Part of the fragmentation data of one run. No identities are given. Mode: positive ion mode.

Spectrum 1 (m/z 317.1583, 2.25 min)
over 50%: [149.0598 194.0566 197.0811 209.0807 263.0903]
10 to 50%: [105.0330 150.0626 167.0706 182.0569 185.0803 210.0843 221.0801 227.0904 235.0956 251.0915 281.1035]
up to 10%: [195.0628 282.1050]

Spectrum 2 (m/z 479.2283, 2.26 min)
over 50%: [185.0802 209.0810 227.0918 281.1028]
10 to 50%: [153.0549 166.0606 167.0688 178.0610 182.0553 194.0586 197.0818 210.0826 228.0910 251.0944 263.0918 299.1094 311.1103 317.1259]

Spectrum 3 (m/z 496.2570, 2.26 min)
over 50%: [185.0800 227.0911]
10 to 50%: [133.0479 153.0533 154.0618 182.0573 194.0565 197.0811 209.0815 228.0914 281.1014 299.1089 317.1215 347.1373]
up to 10%: [125.0603 167.0667 263.0896 337.0983]

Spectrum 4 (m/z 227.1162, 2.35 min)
over 50%: [155.0701 181.0503]
10 to 50%: [95.0828 99.0438 109.0635 123.0089 123.0443 123.0786 125.0590 133.0990 140.0459 151.1119 153.0905 169.1198 173.0793 209.0790 211.1305 225.1091]

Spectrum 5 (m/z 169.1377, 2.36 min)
over 50%: [152.1072]
10 to 50%: [94.0658 124.1112 134.0939 153.1110]
up to 10%: [96.0468 99.0455 105.0701 107.0850 112.0811 119.0790 125.0963 128.1078 140.0706 156.0722 159.0681 163.0344 167.0739]

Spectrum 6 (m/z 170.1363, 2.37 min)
over 50%: [152.1067]
10 to 50%: [153.1090]
up to 10%: [77.8815 94.0635 96.0429 96.0818 106.0649 109.1003 110.0951 112.0780 124.0770 134.0971 135.0804 135.1012 139.0395 151.0728 156.0311 159.0631]

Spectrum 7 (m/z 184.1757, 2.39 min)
over 50%: [101.0945 125.1069 142.1333 169.0853]
10 to 50%: [98.0950 104.0657 109.0646 123.0783 137.0950 141.0904 141.9585 149.0916 151.0751 159.1592 159.9671 167.1067 168.1510 176.1427]

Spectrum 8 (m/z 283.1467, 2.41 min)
over 50%: [281.1368 283.1489]
10 to 50%: [125.0964 211.0943 265.1415]
up to 10%: [95.0421 97.0971 109.0505 109.0962 153.0554 163.0674 165.1329 179.0658 181.0805 199.0813 241.0143 267.0454 275.0753]

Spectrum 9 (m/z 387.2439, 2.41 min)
over 50%: [371.2281]
10 to 50%: [123.0806 133.0858 177.1122 207.1358 283.1810 372.2311]
up to 10%: [95.0828 131.0707 149.0931 179.1456 180.0489 189.1297 221.1378 309.1864 327.2072 373.2399 385.2259]

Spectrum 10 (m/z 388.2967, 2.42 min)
over 50%: [371.2270]
10 to 50%: [133.0869 177.1129 372.2314]
up to 10%: [105.0681 134.0874 175.1027 178.1204 207.1342 221.1412 222.1395 227.0902 239.1457 265.1703 283.1730 309.1949 327.1992 373.2343]

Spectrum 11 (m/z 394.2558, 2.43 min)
over 50%: [105.0335 123.0428 137.0262 147.0394 181.0776 193.0903 195.1040 207.0079 230.0781 247.0292 248.1398 259.0751 276.1118 277.1697 284.0406 298.1076 339.1019 364.1816]

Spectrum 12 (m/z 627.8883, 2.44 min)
over 50%: [283.1523]
10 to 50%: [110.0738 187.1082 229.1190 237.1321 253.0920 274.0804 284.1526 337.1021 352.1621 353.1548 365.1359 366.1369 458.2168 480.2176 481.2219 577.2668 595.2832]

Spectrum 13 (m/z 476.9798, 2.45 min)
over 50%: [143.1168 169.0945 171.1134 186.1204 315.0861 418.8877 419.2038]
10 to 50%: [106.0486 187.1254 239.1065 254.1639 282.9358 283.0662 283.1342 315.1496 383.8782 423.2557 453.2479]

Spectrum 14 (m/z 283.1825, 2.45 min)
over 50%: [265.1414 281.1337]
10 to 50%: [109.1066 137.0587 143.0036 145.0988 173.0801 197.1504 199.0673 201.1288 207.1108 216.9328 227.0780 236.0726 242.0794 243.0796 245.0855 253.0842]

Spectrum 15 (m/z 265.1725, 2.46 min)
over 50%: [193.0856]
10 to 50%: [111.0440 115.0546 128.0622 129.0702 141.0711 147.1180 155.1062 159.0774 161.0938 173.0939 175.0747 187.1119 201.1290 217.1215 227.0728 229.1237 247.1330]

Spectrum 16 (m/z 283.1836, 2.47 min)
over 50%: [247.1308 251.0865 265.1427 281.1357]
10 to 50%: [95.0867 165.0504 165.0743 171.0745 181.0909 193.0323 199.1095 206.0649 218.0646 227.0708 228.0920 229.1210 233.0764 247.2418]

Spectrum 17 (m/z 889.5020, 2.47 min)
over 50%: [265.1453]
10 to 50%: [189.0893 193.0884 247.1339 266.1487 283.1533 445.2065 446.2081]
up to 10%: [97.0627 105.0702 133.1006 147.0813 175.0685 187.1102 229.1199 248.1391 467.1813 549.1929]

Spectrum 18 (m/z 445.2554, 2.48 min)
over 50%: [265.1436]
10 to 50%: [247.1329 266.1471]
up to 10%: [105.0687 111.0440 121.1002 131.0871 159.0790 172.0891 187.1121 193.0872 199.1094 201.1260 217.1218 218.1252 235.1317 248.1356 267.1498]

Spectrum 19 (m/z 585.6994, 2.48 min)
over 50%: [129.1006 159.1114 199.0721 325.1635 459.2459 579.9674]
10 to 50%: [110.0682 149.0578 187.1034 203.1528 237.1047 241.1473 253.0954 316.1564 338.1124 522.2670 577.2687 583.1942]

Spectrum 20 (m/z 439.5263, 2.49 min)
over 50%: [106.0490 430.7278 434.9701 435.2242]
10 to 50%: [110.0717 129.1021 140.0378 159.1134 216.9914 221.0749 252.1331 408.7161 409.2216 430.4763 430.9771 435.4827 435.7267 435.9863]

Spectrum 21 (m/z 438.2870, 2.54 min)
over 50%: [98.9739 120.0834 144.1231 151.0419 163.0724 165.0996 215.0246 225.1144 265.0709 268.1131 283.1061 344.1837 359.1109 374.1050 383.1342 395.1706 419.2197 426.2670]

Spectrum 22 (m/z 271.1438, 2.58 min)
over 50%: [107.9509 143.0929 145.0485 151.0622 152.0647 159.0381 183.0797 191.0018 192.1163 196.0577 202.1045 203.0734 210.0367 211.0713 223.1496 232.0849 241.0737 269.1100]

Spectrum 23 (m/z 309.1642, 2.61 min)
over 50%: [234.0860 307.1515]
10 to 50%: [122.0302 123.0756 139.0441 155.1035 192.0801 193.1369 194.0747 197.0748 218.1112 226.1082 235.0846 238.1080 247.0975 271.0274 293.1261 307.1091]

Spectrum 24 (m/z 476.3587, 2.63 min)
over 50%: [459.2796]
10 to 50%: [133.0851 177.1122 221.1373 460.2827]
up to 10%: [131.0704 175.0965 178.1149 265.1653 283.1769 297.1493 309.1921 321.1101 327.2051 353.2147 371.2315 415.2523 461.2858]

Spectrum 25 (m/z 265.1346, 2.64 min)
over 50%: [207.0968]
10 to 50%: [105.0326 115.0561 116.0633 130.0376 173.0575 186.0740 189.0891 190.0617 205.0874 206.0895 208.0983 210.1631 217.0864 231.1011 236.0784 249.1407 263.0878]

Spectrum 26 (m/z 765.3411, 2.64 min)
over 50%: [167.1495 173.0563 265.1075 315.0806 359.2275 449.2055 574.2827 605.1900 634.6616 676.1544 683.2505]
10 to 50%: [136.0710 243.0753 339.1049 570.7243 585.1634 589.2344 644.7336]

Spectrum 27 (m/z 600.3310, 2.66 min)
over 50%: [249.1123]
10 to 50%: [250.1145 267.1223]
up to 10%: [159.0803 161.0943 167.0716 173.0589 187.0751 188.0812 189.0904 204.0773 216.0755 231.0981 237.1113 251.1259 268.1256 283.1495 521.1814]

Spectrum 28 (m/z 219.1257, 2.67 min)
over 50%: [189.0903]
10 to 50%: [115.0548 116.0581 127.0535 128.0611 129.0706 131.0469 131.0822 141.0692 144.0602 145.0639 157.0626 159.0825 174.0673 186.0694 201.0898 202.0905 217.1019]

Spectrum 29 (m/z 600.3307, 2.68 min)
over 50%: [249.1123 267.1232]
10 to 50%: [131.0871 170.0695 187.0753 204.0791 250.1145 268.1238 365.1348 405.1938 600.3364]
up to 10%: [167.0711 186.1230 201.0948 219.0991 251.1307 283.1471 432.0993]

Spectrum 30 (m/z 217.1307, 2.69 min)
over 50%: [173.0809]
10 to 50%: [111.0435 115.0550 127.0730 129.0569 155.0698 170.0746 189.0896 199.0964 201.0934 215.0158]
up to 10%: [123.1286 151.0425 175.0814 181.0960 193.0016 195.0538 197.0051]

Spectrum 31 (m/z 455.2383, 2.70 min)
over 50%: [239.0888]
10 to 50%: [240.0920 303.0517]
up to 10%: [133.0889 169.0649 172.1500 178.0535 200.0529 222.0163 231.0634 241.1030 242.0822 249.0108 329.0863 348.1194 362.1313 411.1418 446.6684]

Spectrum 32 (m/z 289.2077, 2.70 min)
over 50%: [130.0500]
10 to 50%: [99.0451 101.0684 125.1000 142.1210 145.0613 147.0770 160.1330 202.1006 227.1349 233.0670 244.1610 253.1489 254.1374 255.1439 271.1646 272.1628]
up to 10%: [85.9384]

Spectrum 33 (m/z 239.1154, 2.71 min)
over 50%: [105.0338 163.0745 189.0881 219.1008]
10 to 50%: [111.0791 126.0201 153.0479 154.9650 155.0442 164.0778 169.0547 186.0417 201.0892 202.1168 205.0813 215.0596 220.1274 237.1544]

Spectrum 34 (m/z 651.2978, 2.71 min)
over 50%: [337.1046]
10 to 50%: [307.1465 338.1087 339.1071]
up to 10%: [159.0907 192.0886 200.0643 226.1532 278.1072 299.6801 309.1718 309.2303 313.1584 329.1658 337.1945 365.1393 507.1412 571.0954]

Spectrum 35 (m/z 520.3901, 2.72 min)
over 50%: [503.3054]
10 to 50%: [133.0850 177.1112 504.3086]
up to 10%: [134.0874 175.0959 219.0996 221.1369 239.1490 283.1754 309.1911 337.1041 397.2404 415.2476 416.2736 459.2755 460.2788 505.3076]

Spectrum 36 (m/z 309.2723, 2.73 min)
over 50%: [125.1057 209.1485 300.7260]
10 to 50%: [126.8718 139.0512 163.0394 167.1263 184.1593 210.2325 217.1230 251.1726 274.1460 281.9799 293.2061 301.2225 301.7327 307.1124 307.1503]

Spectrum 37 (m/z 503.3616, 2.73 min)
over 50%: [133.0859 177.1112]
10 to 50%: [134.0885 149.0577 178.1185 265.1660 327.2040 415.2568 459.2892]
up to 10%: [89.0618 132.1159 135.0911 273.2119 305.7509 345.0880 377.1607 388.1160 471.2425]

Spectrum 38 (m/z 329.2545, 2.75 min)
over 50%: [149.0594]
10 to 50%: [105.0347 123.1176 155.1077 175.1194 179.1029 220.0977 267.2202 270.1707 293.1674 294.1859 297.0973 311.2129 312.1888 327.1735 327.2079]
up to 10%: [210.9854 327.0319]

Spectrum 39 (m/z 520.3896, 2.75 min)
over 50%: [279.1299]
10 to 50%: [169.0588 219.1007 237.1029 257.1518 265.1042 265.1466 267.1174 267.1554]
up to 10%: [104.0454 134.0401 175.0971 238.1020 243.0296 268.1743 337.0994 402.0734 402.1252]

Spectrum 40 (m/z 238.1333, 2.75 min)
over 50%: [120.0800 192.1013]
10 to 50%: [103.0539 105.0304 111.0809 131.0499 166.0896]
up to 10%: [102.0442 123.0481 128.1032 130.0454 143.1033 146.0974 149.0989 163.0738 167.1110 188.0510 220.0932]

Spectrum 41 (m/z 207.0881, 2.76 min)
over 50%: [147.0437 175.0374]
10 to 50%: [117.0676 118.0404 119.0497 149.0560 149.0974 176.0410 192.0427]
up to 10%: [106.0403 109.1065 136.0804 148.0468 149.0254 153.0921 178.0614 179.0703 180.0739]

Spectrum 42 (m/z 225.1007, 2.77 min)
over 50%: [175.0392 207.0652]
10 to 50%: [119.0491 147.0431 208.0683]
up to 10%: [91.0533 105.0302 121.0299 127.0757 136.0463 138.0332 149.0229 149.0949 176.0422 191.1419 192.0408 193.0490 207.1404]

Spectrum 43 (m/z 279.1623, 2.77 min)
over 50%: [169.0592]
10 to 50%: [123.0580 136.0850 151.0470 152.0285 153.0306 165.1302 175.0787 177.0600 194.0788 199.0715 235.1751 236.0693 237.0958 251.0731 251.1064 258.0760 261.1263]

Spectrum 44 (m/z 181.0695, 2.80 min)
over 50%: [153.0533]
10 to 50%: [97.0635 97.9683 107.0490 108.0202 110.0353 123.0074 123.0487 125.0600 129.0217 138.0309 139.0348 154.0585 159.0680 161.0938 162.0938 171.0685 173.0511]

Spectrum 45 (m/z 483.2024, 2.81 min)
over 50%: [181.0486]
10 to 50%: [231.0674 325.0892 343.1006]
up to 10%: [125.0578 137.0572 140.0458 153.0534 169.0468 171.0625 182.0526 199.0574 241.0724 249.0760 283.0837 284.0871 344.1065 481.2544]

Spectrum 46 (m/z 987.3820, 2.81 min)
over 50%: [505.1320]
10 to 50%: [181.0488 506.1371 596.3408]
up to 10%: [163.0394 182.0541 199.0587 200.0670 429.1864 454.2977 477.1000 502.1158 507.1407 519.1569 520.1512 532.1386 640.1863 733.2225]

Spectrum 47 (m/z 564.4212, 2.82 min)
over 50%: [547.3315]
10 to 50%: [133.0847 177.1105 178.1164 221.1361 309.1895 337.1054 365.1371 503.3038 548.3356]
up to 10%: [129.1071 251.1244 265.1635 307.1568 308.1545 395.9734 397.2401 415.2549]

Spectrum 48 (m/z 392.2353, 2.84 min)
over 50%: [260.1502]
10 to 50%: [172.0608 189.0603]
up to 10%: [109.0983 160.0600 184.1726 186.0830 188.0573 197.1141 261.0885 261.1573 262.1626 274.1264 299.8110 312.1285 361.1538 379.1326 390.1831]

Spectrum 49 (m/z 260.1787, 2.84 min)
over 50%: [160.0614 186.0752 245.1334]
10 to 50%: [106.0363 107.0848 108.0459 119.0350 125.1024 128.0638 141.0843 167.1318 168.0506 169.0573 174.0702 189.0606 207.1403 227.1283 242.1226]

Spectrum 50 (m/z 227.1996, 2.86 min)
over 50%: [127.1114 209.1526 225.1097]
10 to 50%: [92.0577 105.0342 109.1011 119.0465 119.0855 121.1020 123.0775 128.0863 141.0158 149.0586 186.9575 191.1436 211.0954 213.1776 225.1466]

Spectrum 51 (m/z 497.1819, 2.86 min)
over 50%: [181.0494]
10 to 50%: [325.0918 343.1029]
up to 10%: [110.0340 125.0232 138.0309 140.0468 153.0552 167.0685 171.0623 182.0529 199.0596 200.0604 326.0987 337.1026 344.1021 371.1058 495.1836]

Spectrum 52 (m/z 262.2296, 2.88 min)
over 50%: [182.1057]
10 to 50%: [209.1528]
up to 10%: [99.0419 100.9906 109.1010 113.0252 127.1119 129.0231 135.0804 145.0151 154.0748 163.0294 169.1211 183.1099 184.1014 217.0562 219.0892 227.1632]

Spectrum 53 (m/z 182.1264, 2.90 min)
over 50%: [163.1328]
10 to 50%: [107.0697]
up to 10%: [100.9900 101.0950 111.0133 113.0285 119.0006 129.0231 131.0384 145.0149 147.0309 149.0484 154.0743 163.0285 164.1360]

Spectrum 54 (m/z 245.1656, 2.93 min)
over 50%: [125.0957 171.1022 189.1115 227.1276]
10 to 50%: [97.1012 107.0844 126.1028 143.1042 153.0890 190.1222 201.0798 219.0924]
up to 10%: [109.1045 116.9644 185.1289 193.1233 195.1094 225.1497]

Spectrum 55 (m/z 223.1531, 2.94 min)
over 50%: [163.1323 214.1209]
10 to 50%: [107.0665 107.0858 108.0438 111.0758 147.0522 151.0685 152.0570 164.1278 175.0657 189.0936 199.0644 210.1518 215.1201 216.0872 216.1222 221.0221]

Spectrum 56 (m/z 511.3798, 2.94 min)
over 50%: [267.1555]
10 to 50%: [181.0493 268.1599]
up to 10%: [123.0459 125.0555 128.9879 183.0626 199.0569 249.1506 257.0818 265.1972 269.1608 302.0728 349.1389 364.1888 365.1645 399.4904 477.3000]

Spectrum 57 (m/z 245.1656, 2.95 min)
over 50%: [125.0956 171.1011 189.1122 227.1286]
10 to 50%: [97.1025 107.0839 126.1015 153.0909 211.1318 214.0876]
up to 10%: [158.1142 167.1040 190.1150 219.0863 228.1324 229.1349 237.1091 238.1052]

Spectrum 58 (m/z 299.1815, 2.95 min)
over 50%: [107.0854 129.0545 135.0796]
10 to 50%: [99.0437 105.0656 111.0444 136.0834 147.0649 165.0755 183.1056 258.2466]
up to 10%: [92.0633 103.0402 105.0313 149.0601 163.1232 176.1037 214.0840]

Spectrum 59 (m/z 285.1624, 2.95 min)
over 50%: [261.0984 283.1569]
10 to 50%: [127.0802 134.0955 135.1208 137.0958 142.0705 167.1086 179.1110 191.0731 193.0763 196.1160 203.0931 206.0904 207.0105 214.1189 220.9866 267.2181]

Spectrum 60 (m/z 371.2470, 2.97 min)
over 50%: [133.1008 191.1422 209.1535]
10 to 50%: [105.0689 107.0839 137.0949 173.1315 192.1458 369.2219]
up to 10%: [117.0647 121.1005 122.0741 134.1022 135.0786 149.0569 149.1289 163.1432 210.1565]

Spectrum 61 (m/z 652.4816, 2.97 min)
over 50%: [337.1036]
10 to 50%: [265.1648 338.1085 635.3854]
up to 10%: [95.0634 105.0334 254.1859 307.1361 323.1515 337.1613 341.1266 351.2202 393.2364 460.2755 464.2895 574.1592 590.8527 652.4846]

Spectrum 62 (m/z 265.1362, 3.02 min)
over 50%: [173.0598 205.0850 217.0850]
10 to 50%: [115.0543 117.0692 135.1184 145.0646 147.0466 187.0752 190.0627 203.0701 206.0901 209.1170 223.0862 227.0591 235.0972 249.1443 263.1245]

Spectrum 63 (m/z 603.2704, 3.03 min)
over 50%: [415.1631]
10 to 50%: [209.0464 227.0589 245.0689 263.0801 416.1646]
up to 10%: [153.0231 189.0450 191.0360 210.0495 228.0600 235.1011 246.0703 264.0851 265.1058 365.1302 417.1683 433.1725]

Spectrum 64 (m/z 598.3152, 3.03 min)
over 50%: [415.1632]
10 to 50%: [167.0675 173.0568 184.0754 205.0867 209.0485 217.0864 227.0571 235.0922 245.0684 263.0786 265.1043 401.1581 422.1853 429.1537 433.1665 553.7801 578.2038]

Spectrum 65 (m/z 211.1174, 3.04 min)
over 50%: [105.0342 133.1034 135.0807 137.0977 149.0598]
10 to 50%: [109.0660 121.0644 134.1034 149.1338 151.0376 153.0889 163.1079 174.0884 177.0549 191.0890 191.1429 195.0343 209.0802]

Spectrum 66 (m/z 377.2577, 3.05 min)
over 50%: [171.1004 189.1134]
10 to 50%: [125.0934 126.0987 143.1366 172.1047 179.0724 190.1206 191.1140 298.1503]
up to 10%: [135.0803 141.0228 143.0748 149.0528 155.1035 184.1319 213.1688 286.1449]

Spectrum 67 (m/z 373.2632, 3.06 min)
over 50%: [211.1689]
10 to 50%: [109.1007 135.1158 175.1483 193.1582 212.1707]
up to 10%: [107.0846 119.0860 121.1024 133.1006 136.1203 137.0944 149.1337 151.1467 176.1488 179.0718 191.1435 194.1617]

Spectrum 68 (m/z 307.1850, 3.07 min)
over 50%: [247.0840 305.1387]
10 to 50%: [127.1071 132.0428 153.0897 155.0714 165.0869 195.1010 202.1163 204.0206 214.0520 219.0490 235.0959 239.0448 249.0140 260.0614 289.1473 291.1476]

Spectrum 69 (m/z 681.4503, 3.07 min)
over 50%: [337.1047 365.1351]
10 to 50%: [307.1530 366.1389]
up to 10%: [129.1008 180.1048 265.1972 305.1359 309.1688 325.1596 338.1062 367.1473 379.1742 395.2103 455.0482 581.1837 645.1886 678.8978]

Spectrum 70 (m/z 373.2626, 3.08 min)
over 50%: [211.1686]
10 to 50%: [119.0846 133.0975 135.1155 193.1580 205.0491 209.1548 212.1716 219.0645]
up to 10%: [105.0686 109.1012 121.0988 123.0787 151.1102 175.1495 181.0506 194.1626 221.0871]

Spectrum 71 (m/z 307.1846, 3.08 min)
over 50%: [305.1364]
10 to 50%: [111.0150 111.0402 131.1146 139.0723 149.0941 152.8684 185.0883 195.0927 203.0166 210.0624 242.0854 244.1779 245.1824 251.0543 258.0070 260.0870 261.1012]

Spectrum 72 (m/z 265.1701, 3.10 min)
over 50%: [209.1150 249.1464]
10 to 50%: [89.8601 109.1016 131.0168 137.0633 140.0428 142.0921 155.1073 167.1086 173.0606 191.1061 205.0898 217.0813 218.1202 229.1446 232.9730 263.1228]

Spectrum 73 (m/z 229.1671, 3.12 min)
over 50%: [105.0331 109.1009 127.1122 135.1171 145.1000 149.0577 151.1136 173.1006 209.1517 227.1267]
10 to 50%: [95.0459 119.0842 123.0830 155.1050 181.1221 191.1060 193.1205 213.1127]

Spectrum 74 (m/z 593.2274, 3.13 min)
over 50%: [441.1168]
10 to 50%: [123.0443 139.0396 140.0482 151.0381 181.0483 200.0784 289.0712 290.0665 291.0877 292.0825 303.0875 307.1505 308.1497 365.1350 442.1146 453.1099 571.1953]

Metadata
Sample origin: Homo sapiens
Mass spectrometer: maXis
Study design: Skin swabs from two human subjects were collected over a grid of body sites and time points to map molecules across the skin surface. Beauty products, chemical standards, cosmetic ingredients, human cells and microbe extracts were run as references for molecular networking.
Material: skin swab
Project: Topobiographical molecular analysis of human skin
